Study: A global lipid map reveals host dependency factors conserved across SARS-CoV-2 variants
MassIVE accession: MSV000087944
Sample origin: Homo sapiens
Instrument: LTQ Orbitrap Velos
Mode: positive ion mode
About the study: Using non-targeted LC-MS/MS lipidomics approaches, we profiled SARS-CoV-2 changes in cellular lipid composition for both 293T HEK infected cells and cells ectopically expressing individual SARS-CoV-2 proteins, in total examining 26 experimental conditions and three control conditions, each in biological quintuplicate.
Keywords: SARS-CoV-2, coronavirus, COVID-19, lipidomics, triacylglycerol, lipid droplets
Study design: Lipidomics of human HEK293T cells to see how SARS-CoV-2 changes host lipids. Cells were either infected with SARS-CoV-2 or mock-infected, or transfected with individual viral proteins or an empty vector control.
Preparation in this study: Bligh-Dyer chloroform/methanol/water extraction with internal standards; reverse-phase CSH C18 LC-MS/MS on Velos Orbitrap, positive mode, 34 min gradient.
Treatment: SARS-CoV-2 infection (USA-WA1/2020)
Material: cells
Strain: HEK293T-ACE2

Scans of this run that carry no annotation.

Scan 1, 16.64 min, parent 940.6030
923.7907 13
922.6160 15
781.4820 23
698.9233 13
680.6942 19
625.5821 100
550.5174 51
476.3793 52
316.1088 79
283.1071 17

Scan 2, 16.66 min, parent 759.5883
726.5562 48
717.4409 26
700.5664 68
618.3939 97
594.8842 49
590.4179 51
574.7191 100
549.9725 35
513.8323 82
367.3755 38

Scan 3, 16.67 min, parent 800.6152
782.5723 27
741.4998 100
740.6693 36
713.5369 38
617.5889 25
615.5853 33
571.5958 90
570.5197 73
569.5804 21
184.0346 39

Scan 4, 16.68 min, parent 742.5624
707.5856 3
704.6743 2
683.5052 21
665.5853 2
621.5501 4
618.4791 3
601.5719 8
570.6303 24
450.1977 3
184.0346 100

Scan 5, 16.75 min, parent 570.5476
496.5658 12
328.3246 14
272.2809 100
271.3051 5
254.2828 24
225.1554 52
149.0748 5
137.0612 5
135.0379 9
123.0931 5

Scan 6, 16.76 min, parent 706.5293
186.0784 13
185.0775 28
184.0739 100
125.0000 1

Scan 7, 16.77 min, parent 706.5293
464.3024 1
417.1394 2
185.9957 18
184.9702 31
183.9920 100

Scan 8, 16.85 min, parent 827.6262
809.5673 6
768.5266 100
767.5121 24
726.4922 11
644.4971 26
643.5596 7
571.5546 12
570.5078 36
257.9654 17
183.9900 4

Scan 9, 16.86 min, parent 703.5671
685.6608 15
186.0105 14
185.0527 32
184.0387 100

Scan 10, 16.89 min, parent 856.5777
762.6098 4
711.5134 5
602.2985 4
591.5158 11
570.3584 2
450.3455 3
265.9549 15
185.9726 7
185.0421 28
184.0016 100

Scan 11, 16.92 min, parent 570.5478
496.5831 9
371.2426 7
328.3375 14
272.2647 100
254.2920 23
225.1590 52
207.2550 7
135.0785 8
123.0969 6
121.0351 4

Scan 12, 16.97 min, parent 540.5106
523.4563 75
522.7105 37
510.6539 11
452.3776 7
374.3632 31
370.6819 9
327.1818 100
315.1961 8
311.3264 7
293.2387 12

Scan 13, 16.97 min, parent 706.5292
186.0782 13
185.0775 27
184.0943 2
184.0738 100
125.0001 1

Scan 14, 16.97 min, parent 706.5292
688.4713 2
580.3961 2
385.1626 7
322.1252 12
185.9549 13
184.9639 28
183.9776 100

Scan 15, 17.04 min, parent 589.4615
572.3804 41
571.5692 24
531.4215 100
515.4362 6
339.2803 6
325.2458 7
265.2706 8
251.1459 12
163.1130 6
134.9594 9

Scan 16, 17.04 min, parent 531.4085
513.3616 32
345.2094 100
291.1727 29
273.1499 35
255.2667 2
185.1484 3
167.1299 3
125.1402 2
122.9388 2
111.0593 8

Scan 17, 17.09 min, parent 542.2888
525.5496 4
524.5419 5
510.3633 6
467.3317 2
455.2729 8
441.2430 100
416.3457 2
287.2137 50
269.2130 35
256.2097 2

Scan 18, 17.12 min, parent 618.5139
601.6594 22
600.7792 44
560.6342 6
548.0995 7
531.5142 100
524.6519 6
520.2016 7
451.2352 10
308.3577 8
264.2338 7

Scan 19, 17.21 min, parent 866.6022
848.6439 13
793.2125 12
765.6033 20
609.5160 96
608.3284 9
600.4420 10
542.2036 27
258.0373 100
251.0237 11
184.0683 13

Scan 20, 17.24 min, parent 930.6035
913.6220 53
883.9019 100
856.6787 56
806.4169 42
651.8268 43
646.3286 51
590.1714 54
570.4965 46
403.1259 58
286.9599 51

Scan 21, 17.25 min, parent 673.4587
656.6431 53
655.5371 100
626.8727 21
602.3701 23
527.3929 28
506.3212 18
503.3577 25
459.2392 66
387.2852 28
386.2271 19

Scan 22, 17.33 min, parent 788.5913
771.5980 6
770.7476 6
730.6602 24
729.9756 15
673.9618 6
647.4940 100
603.5428 43
577.6167 8
367.2463 5
183.9716 71

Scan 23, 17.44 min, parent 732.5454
185.9998 13
184.9908 30
184.0144 100

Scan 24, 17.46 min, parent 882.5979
864.3878 20
795.4654 23
788.4884 11
628.1007 100
603.6187 15
502.2588 14
476.4217 71
475.6624 10
450.2955 20
287.0050 11

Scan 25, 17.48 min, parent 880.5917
651.5391 100
643.3773 78
598.5119 51
550.6826 79
523.6710 51
481.3764 80
430.3419 50
425.2408 40
305.0137 41
183.9947 87

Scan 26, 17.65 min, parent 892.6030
880.3038 7
875.6613 13
733.7477 12
717.5938 8
578.6962 5
577.6564 66
576.7769 7
329.0741 4
315.9857 100
315.0858 5

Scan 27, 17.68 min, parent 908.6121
891.5945 10
890.7416 8
879.7429 16
862.4078 28
808.2654 6
807.4728 19
788.7773 6
651.5636 100
627.6948 7
258.0920 36

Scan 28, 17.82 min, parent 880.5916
821.4326 20
697.4464 11
634.7851 5
627.5897 5
623.2369 8
606.6263 12
576.1915 12
341.3583 5
320.2766 6
183.9581 100

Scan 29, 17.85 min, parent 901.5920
884.8286 62
757.4908 57
659.6516 50
639.2816 46
561.3401 100
543.2511 55
527.1282 45
455.1339 45
341.1206 54
319.1946 92

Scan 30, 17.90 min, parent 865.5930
829.8910 10
788.3975 10
723.9506 13
680.6766 100
667.8348 13
609.5918 9
577.6427 23
541.9670 19
398.2769 12
184.1632 10
